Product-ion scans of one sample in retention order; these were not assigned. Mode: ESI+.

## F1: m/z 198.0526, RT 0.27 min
strong (>30%): 198.054
medium (5-30%): 100.111 128.018 140.002 140.026 151.037 169.053 174.038 186.045 186.064

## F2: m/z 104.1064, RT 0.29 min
strong (>30%): 104.107
medium (5-30%): 86.060 87.044

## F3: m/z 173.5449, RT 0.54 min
strong (>30%): 171.042
medium (5-30%): 108.958 119.017 127.039 137.030 150.012 162.037 162.173
weak (<5%): 128.023 148.977

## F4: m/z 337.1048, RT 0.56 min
strong (>30%): 337.109
medium (5-30%): 143.078 160.074 231.947 243.093 258.904 263.066 264.065 291.065 326.097

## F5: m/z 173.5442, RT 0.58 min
strong (>30%): 171.042
medium (5-30%): 128.158 129.058 130.027 150.012 153.029 157.147 161.017 162.038 166.919

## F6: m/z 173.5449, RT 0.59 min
strong (>30%): 162.037 171.041
medium (5-30%): 128.025 137.029 148.037 150.013
weak (<5%): 127.036 132.004 170.992 171.114

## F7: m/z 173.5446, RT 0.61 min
strong (>30%): 171.040
medium (5-30%): 162.036
weak (<5%): 116.075 132.001 139.034 140.034 148.041 151.033 163.041 167.993

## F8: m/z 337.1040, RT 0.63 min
strong (>30%): 337.108
medium (5-30%): 137.058 152.023 153.074 171.027 263.190 285.040 294.933 312.927 335.100

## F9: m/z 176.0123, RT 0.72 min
strong (>30%): 106.991 113.056 125.005 138.952 144.960 148.020 150.017 158.954 165.042 176.013

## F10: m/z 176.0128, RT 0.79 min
strong (>30%): 92.051 106.998 138.000 147.034 147.078 150.011 156.966 157.998 161.000 172.967

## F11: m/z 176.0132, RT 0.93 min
strong (>30%): 106.992 130.033 138.949 147.984 156.961 159.963 164.005 166.985 170.967 176.015

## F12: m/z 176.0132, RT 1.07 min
strong (>30%): 84.959 116.985 117.017 140.955 150.017 150.048 157.974 159.930 160.074 176.015

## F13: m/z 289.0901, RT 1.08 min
strong (>30%): 289.088
medium (5-30%): 229.087 243.035 243.053 249.042 264.911 269.080 272.059 276.084 287.096

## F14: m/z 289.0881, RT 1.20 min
strong (>30%): 289.088
medium (5-30%): 113.963 165.054 186.947 189.052 228.891 235.946 237.032 241.047 243.047

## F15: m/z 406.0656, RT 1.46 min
strong (>30%): 177.054
medium (5-30%): 145.028 178.054 233.030
weak (<5%): 117.034 134.037 149.061 199.031 287.046

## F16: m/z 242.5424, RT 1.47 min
strong (>30%): 131.051 140.022 158.997 169.073 187.041 189.054 193.008 219.017 232.099 239.046

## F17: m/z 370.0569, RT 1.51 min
strong (>30%): 177.054
medium (5-30%): 117.032 145.028 149.060 178.055 248.994 266.999 291.001 327.160
weak (<5%): 249.055

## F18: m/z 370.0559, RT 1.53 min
strong (>30%): 145.028 177.054
medium (5-30%): 105.034 127.037 130.087 149.059 171.138 178.058 239.021 327.156

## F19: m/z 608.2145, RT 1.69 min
strong (>30%): 311.058 341.062 353.065 371.082 395.079 473.107 593.157 608.215
medium (5-30%): 437.088 594.155

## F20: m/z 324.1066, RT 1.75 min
strong (>30%): 177.056 281.082
medium (5-30%): 145.028 145.124 179.052 189.052 225.089 280.059 285.109 304.905

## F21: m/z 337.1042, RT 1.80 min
strong (>30%): 337.108
medium (5-30%): 147.018 153.100 176.034 194.047 207.070 237.981 304.072 312.925 323.096

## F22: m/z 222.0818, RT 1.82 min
strong (>30%): 149.059 205.121
medium (5-30%): 95.046 121.066 123.042 130.078 150.060 161.128 167.070 187.114

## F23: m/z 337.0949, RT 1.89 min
strong (>30%): 163.040 175.034 185.048 194.020 201.057 220.048 267.108 286.051 317.054 323.054

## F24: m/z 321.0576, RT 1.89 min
strong (>30%): 145.027 177.053 321.059
medium (5-30%): 122.061 173.044 183.151 204.019 218.993 223.047 277.063

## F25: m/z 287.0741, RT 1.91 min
strong (>30%): 287.073
medium (5-30%): 81.070 141.032 203.995 226.114 229.091 266.274 268.053 268.954 285.077

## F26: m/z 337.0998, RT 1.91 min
strong (>30%): 105.032 163.043 171.102 175.038 179.016 182.085 243.113 271.100 287.046 294.917

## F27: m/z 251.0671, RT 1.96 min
strong (>30%): 206.080 251.071
medium (5-30%): 107.050 120.079 149.022 176.048 188.075 196.066 207.094 234.076

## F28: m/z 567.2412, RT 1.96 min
strong (>30%): 259.117 481.206 567.242
medium (5-30%): 260.121 277.131 284.116 302.127 337.107 439.182 482.206

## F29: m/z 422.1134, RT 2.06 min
strong (>30%): 251.090 269.107 295.088 311.121 331.107 399.094
medium (5-30%): 163.058 176.069 207.137 313.090

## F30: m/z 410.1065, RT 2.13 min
strong (>30%): 128.070 159.047 188.092 366.113 410.103
medium (5-30%): 125.100 159.103 220.021 315.052 399.760

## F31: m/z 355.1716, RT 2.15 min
strong (>30%): 355.173
medium (5-30%): 135.080 163.004 175.076 185.059 199.038 205.060 209.011 276.938 331.089

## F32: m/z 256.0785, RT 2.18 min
strong (>30%): 98.973 147.114 177.005 207.137 219.015 244.999
medium (5-30%): 116.983 191.022 229.044 243.071

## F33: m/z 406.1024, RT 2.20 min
strong (>30%): 406.103
medium (5-30%): 97.029 129.054 143.002 215.000 237.033 303.077 325.082 344.017 395.063

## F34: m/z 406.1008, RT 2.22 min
strong (>30%): 406.103
medium (5-30%): 85.029 190.136 219.015 252.043 313.073 317.027 325.075 359.045 395.072

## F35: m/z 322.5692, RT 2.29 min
strong (>30%): 311.064 313.068 320.066
medium (5-30%): 158.994 188.022 282.056 283.057 307.067 314.064 321.066

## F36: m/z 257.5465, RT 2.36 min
strong (>30%): 229.048 244.072
medium (5-30%): 156.063 201.056 202.022 227.073 243.014 247.032 252.951 255.039

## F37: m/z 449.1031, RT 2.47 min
strong (>30%): 85.028 147.068 153.019 261.052 303.080 376.067 377.048 395.064 431.093 449.105

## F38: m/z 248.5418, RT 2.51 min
strong (>30%): 125.005 127.040 135.120 137.021 182.125 210.991 221.021 229.003 229.196 237.034

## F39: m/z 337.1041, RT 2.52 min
strong (>30%): 337.103
medium (5-30%): 143.083 158.989 207.061 266.065 272.104 276.269 290.898 294.907 318.129

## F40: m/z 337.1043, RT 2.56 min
strong (>30%): 337.105
medium (5-30%): 153.982 214.072 219.019 248.950 253.001 254.170 267.052 294.929 316.116

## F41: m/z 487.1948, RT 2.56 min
strong (>30%): 425.196 469.189 470.192 485.104
medium (5-30%): 149.021 229.084 229.931 263.109 423.182 467.099

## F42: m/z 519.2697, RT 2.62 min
strong (>30%): 93.068 160.076 187.110 189.164 283.060 284.070 311.113 313.072 314.072 519.265

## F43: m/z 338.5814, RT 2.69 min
strong (>30%): 271.060 318.062
medium (5-30%): 149.007 177.052 201.011 215.095 264.065 272.062 312.107 312.930

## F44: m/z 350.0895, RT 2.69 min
strong (>30%): 271.058 318.071
medium (5-30%): 116.983 219.016 237.024 272.065 309.063 327.073 341.067 345.026

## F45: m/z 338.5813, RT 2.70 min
strong (>30%): 85.027 271.062 285.040 313.102
medium (5-30%): 149.006 200.199 205.133 235.901 294.869 309.071

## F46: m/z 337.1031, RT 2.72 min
strong (>30%): 177.007 177.126 179.140 197.165 235.069 237.030 271.056 276.904 319.151 330.114

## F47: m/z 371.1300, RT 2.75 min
strong (>30%): 207.063 285.099 371.128
medium (5-30%): 175.037 327.160 351.109 354.095 354.890 358.073 369.128

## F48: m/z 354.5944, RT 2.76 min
strong (>30%): 153.014 177.053 303.083 325.077 334.083 343.088
medium (5-30%): 203.019 213.100 237.028 285.074

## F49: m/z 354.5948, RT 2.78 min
strong (>30%): 153.016 303.088 325.079 334.084 343.085
medium (5-30%): 98.981 149.061 177.051 341.035 344.093

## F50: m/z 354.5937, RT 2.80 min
strong (>30%): 129.056 153.018 177.055 219.015 303.081 325.074 334.079 343.086
medium (5-30%): 172.007 176.043

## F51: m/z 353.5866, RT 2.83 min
strong (>30%): 301.070
medium (5-30%): 158.993 179.025 198.974 219.015 226.049 286.049 302.076 329.132 343.089

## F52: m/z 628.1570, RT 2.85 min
strong (>30%): 301.071
medium (5-30%): 286.046 302.073 303.086 375.039 393.051 463.128 609.182 628.159
weak (<5%): 339.020

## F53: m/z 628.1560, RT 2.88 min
strong (>30%): 153.127 169.119 219.104 301.069 303.087 305.248 323.254 341.263 359.277 449.138

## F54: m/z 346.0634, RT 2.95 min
strong (>30%): 346.060
medium (5-30%): 149.056 177.002 223.133 237.031 297.101 305.068 324.066 332.057 333.069

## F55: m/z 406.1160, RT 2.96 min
strong (>30%): 297.101
medium (5-30%): 279.091 315.112 383.102
weak (<5%): 253.104 261.078 273.146 298.100 339.115 385.111

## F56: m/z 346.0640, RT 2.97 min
strong (>30%): 201.012 220.017 223.136 225.022 241.109 321.049 324.071 332.058 333.072 346.064

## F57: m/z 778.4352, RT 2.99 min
strong (>30%): 778.436
weak (<5%): 171.115 212.137 237.138 306.192 334.183 351.210 577.284 750.449 761.412

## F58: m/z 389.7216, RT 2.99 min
strong (>30%): 389.723
medium (5-30%): 130.066 177.051 278.080 340.207 354.194 368.087 368.898 375.724 376.107

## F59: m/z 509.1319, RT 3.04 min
strong (>30%): 207.065 494.178 509.134
medium (5-30%): 175.039 177.057 191.079 281.081 307.127 377.055 495.185

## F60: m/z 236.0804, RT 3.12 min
strong (>30%): 93.069 121.100 124.992 149.097 161.014 203.022 236.080
medium (5-30%): 79.052 179.020 219.018

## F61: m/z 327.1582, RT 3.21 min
strong (>30%): 145.021 177.055 183.082 239.075 271.097 275.083 285.085 285.113 297.116 303.109

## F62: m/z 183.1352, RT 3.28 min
strong (>30%): 159.970 183.137
medium (5-30%): 102.055 113.963 131.975 132.001 141.965 170.037 175.122 176.984

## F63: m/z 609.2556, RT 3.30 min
strong (>30%): 207.065
medium (5-30%): 175.038 208.070 301.071 369.119
weak (<5%): 147.044 177.052 351.105 370.123 607.163

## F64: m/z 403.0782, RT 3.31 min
strong (>30%): 317.067 352.059 372.076
medium (5-30%): 219.016 224.047 302.043 318.064 361.072 381.093 403.076

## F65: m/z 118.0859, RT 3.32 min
strong (>30%): 118.086
medium (5-30%): 118.121

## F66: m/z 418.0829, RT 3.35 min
strong (>30%): 347.077 348.077
medium (5-30%): 169.043 261.027 332.055 367.063 376.078 387.079 396.091 418.081

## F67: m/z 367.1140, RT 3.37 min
strong (>30%): 263.064 272.072 315.089
medium (5-30%): 207.065 209.059 219.016 243.074 285.085 316.083 365.140

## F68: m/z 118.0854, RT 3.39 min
strong (>30%): 118.086
medium (5-30%): 107.017

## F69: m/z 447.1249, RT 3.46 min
strong (>30%): 447.126
medium (5-30%): 137.055 287.099 315.151 360.387 374.096 377.054 378.672 396.070 445.227

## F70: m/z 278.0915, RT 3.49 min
strong (>30%): 203.023 226.068 235.073
medium (5-30%): 124.988 189.128 205.062 244.076 263.043 269.085 278.090

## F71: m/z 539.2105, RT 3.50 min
strong (>30%): 453.175 539.211
medium (5-30%): 435.166 454.175
weak (<5%): 233.116 367.106 436.169 453.100 507.503 536.707

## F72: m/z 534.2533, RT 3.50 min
strong (>30%): 125.060 143.069 205.121 215.108 233.116 251.125 413.184 453.173
medium (5-30%): 173.094 191.106

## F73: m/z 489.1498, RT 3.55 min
strong (>30%): 177.053 242.082 243.085 480.147
medium (5-30%): 85.027 117.033 259.098 464.888 480.660 487.156

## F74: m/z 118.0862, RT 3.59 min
strong (>30%): 118.086
medium (5-30%): 104.034

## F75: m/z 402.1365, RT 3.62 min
strong (>30%): 269.085 278.088 298.094
medium (5-30%): 105.033 226.067 235.073 247.073 289.086 307.094 350.115

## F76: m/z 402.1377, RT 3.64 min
strong (>30%): 105.034 269.085 278.096 298.094 307.096 314.103 350.113
medium (5-30%): 124.989 184.057 320.101

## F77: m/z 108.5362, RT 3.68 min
strong (>30%): 87.005 96.008 105.013
medium (5-30%): 78.996

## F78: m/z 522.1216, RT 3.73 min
strong (>30%): 274.071 522.123
medium (5-30%): 275.076
weak (<5%): 231.052 232.052 259.048 478.129 498.501 507.506 519.159

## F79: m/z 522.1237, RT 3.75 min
strong (>30%): 274.071
medium (5-30%): 231.051 275.075 276.080 507.501 522.125
weak (<5%): 177.055 230.997 342.862 504.701

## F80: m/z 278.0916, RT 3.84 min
strong (>30%): 235.070
medium (5-30%): 147.082 189.127 203.018 215.106 226.071 237.064 244.083 256.098 278.093

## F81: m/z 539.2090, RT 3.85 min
strong (>30%): 453.173 539.207
medium (5-30%): 255.137 288.083 454.177 498.502 507.501 509.999 519.027 537.233

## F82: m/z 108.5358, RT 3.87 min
strong (>30%): 96.013 98.512
medium (5-30%): 77.997 87.002 96.553
weak (<5%): 96.508

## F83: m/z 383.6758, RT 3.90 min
strong (>30%): 383.675
medium (5-30%): 374.670
weak (<5%): 313.136 360.673 361.173 368.668 369.170 369.678 370.186 375.172

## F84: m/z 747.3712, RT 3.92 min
strong (>30%): 383.675 722.389 732.375 747.373
medium (5-30%): 384.176 384.678 609.302 720.385 733.368 744.281

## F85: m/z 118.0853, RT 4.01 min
strong (>30%): 118.087
medium (5-30%): 96.995

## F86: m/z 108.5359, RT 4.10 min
strong (>30%): 87.003 96.008 97.002 99.014

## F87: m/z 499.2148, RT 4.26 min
strong (>30%): 413.179 499.214
medium (5-30%): 395.165 414.185
weak (<5%): 147.112 241.078 327.109 413.108 414.143 415.185

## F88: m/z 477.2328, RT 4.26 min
strong (>30%): 147.116 165.126 229.145 337.165 355.173 373.185
medium (5-30%): 119.085 121.101 123.117 183.135

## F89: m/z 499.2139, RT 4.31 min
strong (>30%): 413.177 499.213
medium (5-30%): 107.085 127.054 173.098 234.982 250.151 355.141 375.150 406.394

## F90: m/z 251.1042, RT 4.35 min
strong (>30%): 199.078 208.085
medium (5-30%): 98.975 135.119 154.081 172.085 177.007 200.097 201.003 202.086

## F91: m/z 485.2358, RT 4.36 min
strong (>30%): 399.198 485.234
medium (5-30%): 400.204
weak (<5%): 267.131 285.138 313.127 325.124 327.144 339.178 381.185

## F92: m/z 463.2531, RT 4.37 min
strong (>30%): 323.186 341.197
medium (5-30%): 161.132 179.141 197.154 287.165 305.176 324.186 342.200 359.206

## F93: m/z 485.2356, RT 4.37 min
strong (>30%): 399.200 485.234
medium (5-30%): 381.186 400.203
weak (<5%): 127.037 261.104 297.131 313.130 339.173 401.201

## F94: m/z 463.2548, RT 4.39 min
strong (>30%): 323.183 341.196
medium (5-30%): 127.037 161.132 179.142 305.173 306.176 342.195 342.213 359.205

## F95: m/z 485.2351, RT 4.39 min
strong (>30%): 399.200 485.236
medium (5-30%): 222.053 229.093 349.072 350.884 381.181 400.204 446.849 464.869

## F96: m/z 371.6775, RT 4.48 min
strong (>30%): 371.676
medium (5-30%): 251.918 307.155 312.922 313.667 327.658 328.154 349.656 350.159 363.166

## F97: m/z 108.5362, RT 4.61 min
strong (>30%): 87.003 98.510
medium (5-30%): 89.508 96.006 97.512 105.014

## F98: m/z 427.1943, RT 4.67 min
strong (>30%): 427.196
medium (5-30%): 139.026 229.029 294.366 301.896 328.883 340.078 341.156 361.059 362.868

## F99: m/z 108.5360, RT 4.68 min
strong (>30%): 86.002 87.004 96.010 106.036

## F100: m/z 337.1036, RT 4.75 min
strong (>30%): 241.170 270.901 289.127 294.908 302.943 313.912 314.906 315.106 328.178 335.234

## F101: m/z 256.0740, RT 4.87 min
strong (>30%): 195.139 218.035 227.042 236.036 245.107 250.937
medium (5-30%): 213.041 217.096 236.015 252.969

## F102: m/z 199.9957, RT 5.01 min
strong (>30%): 176.979 194.990 199.995
medium (5-30%): 158.001 158.959 167.087 175.965 176.011 179.050 185.044

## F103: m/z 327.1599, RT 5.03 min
strong (>30%): 327.162
medium (5-30%): 185.060 192.009 230.090 239.069 241.087 264.901 271.094 297.117 298.877

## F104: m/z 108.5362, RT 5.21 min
strong (>30%): 87.001 98.511
medium (5-30%): 78.001 89.285 89.508 97.516

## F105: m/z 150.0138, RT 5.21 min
strong (>30%): 150.016
medium (5-30%): 107.084 113.026 121.966 122.017 123.078 123.119 128.023 131.998 146.035

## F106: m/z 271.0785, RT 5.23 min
strong (>30%): 233.039 252.061
medium (5-30%): 199.019 213.027 227.183 239.950 244.016 248.072 251.033 262.923

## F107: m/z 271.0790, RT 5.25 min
strong (>30%): 204.014 211.022 222.020 233.042 242.044 251.040 252.058 260.070
medium (5-30%): 212.005 253.169

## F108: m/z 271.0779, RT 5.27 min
strong (>30%): 198.015 227.035 233.036 242.044 246.060 251.037 252.061 260.058 262.326 269.076

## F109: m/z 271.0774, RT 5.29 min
strong (>30%): 203.057 204.052 204.121 206.019 227.040 233.038 236.992 252.909 256.265 262.003

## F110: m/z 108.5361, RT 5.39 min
strong (>30%): 98.512
medium (5-30%): 87.003 96.008 97.011 97.513 98.249 98.646 98.696
weak (<5%): 98.355

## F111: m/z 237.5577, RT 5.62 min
strong (>30%): 115.074 159.987 163.045 174.119 197.030 226.022 226.047 226.221 229.024 235.057

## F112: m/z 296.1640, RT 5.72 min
strong (>30%): 131.049 135.079 166.120 296.168
medium (5-30%): 115.055 136.079 187.040 231.101 250.936 252.228

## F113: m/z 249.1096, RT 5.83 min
strong (>30%): 249.108
medium (5-30%): 154.827 162.977 170.048 184.968 217.116 225.041 231.019 235.057
weak (<5%): 191.102

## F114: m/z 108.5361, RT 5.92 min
strong (>30%): 98.512
medium (5-30%): 87.005 87.270 87.309 97.518 99.000
weak (<5%): 87.032 87.232

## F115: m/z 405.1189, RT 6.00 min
strong (>30%): 405.113
medium (5-30%): 159.079 310.362 347.078 348.019 358.080 373.085 382.073 390.100 403.145

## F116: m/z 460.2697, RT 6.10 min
strong (>30%): 119.085 415.210 460.270
medium (5-30%): 91.054 111.041 120.093 135.080 277.079 281.141 416.213

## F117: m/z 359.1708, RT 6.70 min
strong (>30%): 359.171
medium (5-30%): 156.036 227.993 259.162 278.143 300.907 308.911 311.355 337.872 338.904

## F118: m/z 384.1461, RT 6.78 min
strong (>30%): 384.143
medium (5-30%): 158.060 215.057 258.075 259.089 268.900 287.081 310.908 311.878 341.857

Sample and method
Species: Citrus sinensis
Mass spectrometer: maXis 4G
Preparation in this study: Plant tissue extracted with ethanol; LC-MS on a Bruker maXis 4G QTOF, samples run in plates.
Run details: strain: Valencia; material: Leaf; genotype: rootstock: Swingle; hlb disease rating: 4; health: Sick
Study: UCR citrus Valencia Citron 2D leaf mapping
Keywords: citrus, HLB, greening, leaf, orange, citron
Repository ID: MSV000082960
